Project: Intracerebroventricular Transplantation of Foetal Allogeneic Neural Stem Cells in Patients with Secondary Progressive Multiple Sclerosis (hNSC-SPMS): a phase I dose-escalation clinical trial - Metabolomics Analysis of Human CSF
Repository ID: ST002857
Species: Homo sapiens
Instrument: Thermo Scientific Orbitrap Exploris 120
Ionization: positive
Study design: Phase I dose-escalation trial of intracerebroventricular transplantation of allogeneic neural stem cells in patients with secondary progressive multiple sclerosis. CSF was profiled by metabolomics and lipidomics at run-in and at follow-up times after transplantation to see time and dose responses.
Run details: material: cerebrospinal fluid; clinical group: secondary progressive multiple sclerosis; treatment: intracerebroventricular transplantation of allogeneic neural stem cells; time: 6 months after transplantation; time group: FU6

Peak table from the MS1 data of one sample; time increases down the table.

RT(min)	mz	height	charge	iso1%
0.80	133.927	1.7e5	-	-
0.80	176.952	6.2e4	-	-
0.80	300.826	5.4e4	-	-
0.80	113.071	5.3e4	-	-
0.80	298.829	4.9e4	-	-
0.80	167.013	4.5e4	-	-
0.80	174.957	1.9e5	-	-
0.80	125.986	8.9e4	-	-
0.80	163.956	6.6e4	-	-
0.80	190.967	5.0e4	-	-
0.80	384.853	4.4e4	-	-
0.81	94.045	1.7e5	-	-
0.81	111.519	1.6e5	-	-
0.81	151.937	1.4e5	-	-
0.81	171.959	7.0e4	-	-
0.81	176.954	4.7e4	-	-
0.81	82.537	5.7e5	-	-
0.81	105.520	4.1e5	-	-
0.81	145.990	2.1e5	-	-
0.81	99.010	1.6e5	-	-
0.81	169.006	1.0e5	-	-
0.81	175.090	7.5e4	-	-
0.81	304.912	7.2e4	-	-
0.82	127.979	4.2e5	-	-
0.82	110.522	2.9e5	-	-
0.82	108.015	1.8e5	-	-
0.82	168.983	1.1e5	-	-
0.82	134.039	7.3e4	-	-
0.82	143.040	7.1e4	-	-
0.82	138.512	6.0e4	-	-
0.82	155.993	5.6e4	-	-
0.82	224.996	4.5e4	-	-
0.82	106.520	8.1e4	-	-
0.82	182.029	7.5e4	-	-
0.82	107.518	5.5e4	-	-
0.82	119.029	5.0e4	-	-
0.82	193.930	4.5e4	-	-
0.83	100.011	5.1e5	-	-
0.83	110.519	6.1e4	-	-
0.83	112.519	5.4e4	-	-
0.83	139.988	4.4e4	-	-
0.83	88.076	6.2e4	-	-
0.83	308.858	5.1e4	-	-
0.84	186.993	1.1e5	-	-
0.84	120.024	4.6e4	-	-
0.84	96.515	4.3e4	-	-
0.84	73.532	1.3e5	-	-
0.84	155.974	8.4e4	-	-
0.84	184.485	4.8e4	-	-
0.85	173.985	8.3e4	-	-
0.85	140.996	7.8e4	-	-
0.85	71.029	6.1e4	-	-
0.85	94.012	4.5e4	-	-
0.85	271.985	4.4e4	-	-
0.85	186.009	4.6e4	-	-
0.86	142.966	7.6e4	-	-
0.87	126.972	1.3e5	-	-
0.87	190.988	1.3e5	-	-
0.87	137.988	1.2e5	-	-
0.88	160.964	1.0e5	-	-
0.88	170.982	8.1e4	-	-
0.88	302.573	6.8e4	-	-
0.88	101.011	5.1e4	-	-
0.88	303.574	8.1e4	-	-
0.88	303.074	6.0e4	-	-
0.88	302.073	5.3e4	-	-
0.88	669.175	4.7e4	-	-
0.88	214.004	4.6e4	-	-
0.89	204.123	5.0e5	-	-
0.89	303.253	8.5e4	-	-
0.89	304.575	7.1e4	-	-
0.89	186.956	6.2e4	-	-
0.89	281.248	1.4e5	-	-
0.89	185.983	1.1e5	-	-
0.89	135.003	1.0e5	-	-
0.89	211.069	6.5e4	-	-
0.89	169.977	5.5e4	-	-
0.89	140.987	1.4e5	-	-
0.89	230.982	1.3e5	-	-
0.89	161.970	7.5e4	-	-
0.89	144.957	6.5e4	-	-
0.90	206.048	1.2e5	-	-
0.90	88.004	5.7e4	-	-
0.90	202.029	4.7e4	-	-
0.90	236.998	3.3e5	-	-
0.90	233.982	2.8e5	-	-
0.90	133.032	2.5e5	-	-
0.90	166.072	1.6e5	-	-
0.90	338.986	9.0e4	-	-
0.90	344.921	6.2e4	-	-
0.90	275.009	5.3e4	-	-
0.91	147.029	7.1e5	-	-
0.91	335.977	7.1e5	-	-
0.91	193.034	6.4e5	-	-
0.91	285.985	5.3e5	-	-
0.91	230.990	5.1e5	-	-
0.91	247.129	4.8e5	-	-
0.91	262.129	4.4e5	-	-
0.91	157.013	3.8e5	-	-
0.91	212.008	3.8e5	-	-
0.91	291.976	3.2e5	-	-
0.91	246.953	2.6e5	-	-
0.91	145.513	2.5e5	-	-
0.91	159.028	2.5e5	-	-
0.91	139.003	2.5e5	-	-
0.91	152.047	2.3e5	-	-
0.91	409.019	2.3e5	-	-
0.91	292.959	2.0e5	-	-
0.91	290.978	2.0e5	-	-
0.91	442.976	2.0e5	-	-
0.91	460.963	1.8e5	-	-
0.91	205.029	1.7e5	-	-
0.91	229.155	1.7e5	-	-
0.91	166.053	1.6e5	-	-
0.91	219.966	1.6e5	-	-
0.91	295.974	1.5e5	-	-
0.91	429.025	1.5e5	-	-
0.91	306.986	1.5e5	-	-
0.91	269.970	1.4e5	-	-
0.91	282.930	1.4e5	-	-
0.91	291.082	1.4e5	-	-
0.91	307.024	1.4e5	-	-
0.91	144.494	1.3e5	-	-
0.91	165.007	1.3e5	-	-
0.91	328.983	1.3e5	-	-
0.91	313.064	1.2e5	-	-
0.91	153.499	1.2e5	-	-
0.91	369.352	1.1e5	-	-
0.91	291.988	1.0e5	-	-
0.91	225.980	1.0e5	-	-
0.91	224.128	1.0e5	-	-
0.91	286.983	9.9e4	-	-
0.91	684.927	8.8e4	-	-
0.91	297.971	7.8e4	-	-
0.91	201.956	7.8e4	-	-
0.91	261.009	7.0e4	-	-
0.91	148.043	7.0e4	-	-
0.91	88.023	6.8e4	-	-
0.91	137.524	6.4e4	-	-
0.91	491.892	6.4e4	-	-
0.91	262.998	6.4e4	-	-
0.91	256.030	6.1e4	-	-
0.91	269.248	5.7e4	-	-
0.91	251.993	5.3e4	-	-
0.91	112.039	5.0e4	-	-
0.91	333.291	4.8e4	-	-
0.91	427.017	4.8e4	-	-
0.91	243.990	4.5e4	-	-
0.91	101.108	4.4e4	-	-
0.91	153.041	7.3e5	1	17
0.91	250.038	4.1e5	-	-
0.91	241.155	2.2e5	-	-
0.91	375.996	1.6e5	-	-
0.91	113.035	1.5e5	-	-
0.91	391.111	1.4e5	-	-
0.91	125.071	7.4e4	-	-
0.91	174.034	7.2e4	-	-
0.91	240.987	6.1e4	-	-
0.91	131.904	5.8e4	-	-
0.91	109.101	5.3e4	-	-
0.91	291.951	5.0e4	-	-
0.91	162.967	4.7e4	-	-
0.92	199.084	3.6e5	-	-
0.92	133.515	2.3e5	-	-
0.92	260.972	1.9e5	-	-
0.92	136.076	1.8e5	-	-
0.92	96.045	1.7e5	-	-
0.92	229.975	1.4e5	-	-
0.92	447.117	1.3e5	-	-
0.92	224.063	1.2e5	-	-
0.92	126.055	1.1e5	-	-
0.92	178.099	1.1e5	-	-
0.92	480.157	9.2e4	-	-
0.92	123.044	8.1e4	-	-
0.92	262.970	6.6e4	-	-
0.92	257.211	6.6e4	-	-
0.92	271.001	6.6e4	-	-
0.92	97.969	4.5e4	-	-
0.92	343.212	3.6e5	-	-
0.92	114.055	2.2e5	-	-
0.92	162.076	1.6e5	-	-
0.92	130.905	5.0e4	-	-
0.92	206.012	4.5e4	-	-
0.92	141.055	4.5e4	-	-
0.93	269.211	2.5e5	-	-
0.93	154.047	1.3e5	-	-
0.93	132.066	1.3e5	-	-
0.93	355.070	1.2e5	-	-
0.93	86.060	8.3e4	-	-
0.93	187.096	6.4e4	-	-
0.93	95.086	5.1e4	-	-
0.93	353.266	1.0e5	-	-
0.93	429.089	4.8e4	-	-
0.94	181.053	1.1e5	-	-
0.94	170.982	6.5e4	-	-
0.94	745.155	5.2e4	-	-
0.94	90.507	4.2e5	-	-
0.94	305.098	3.0e5	1	16
0.94	327.080	1.3e5	-	-
0.94	148.060	7.9e4	-	-
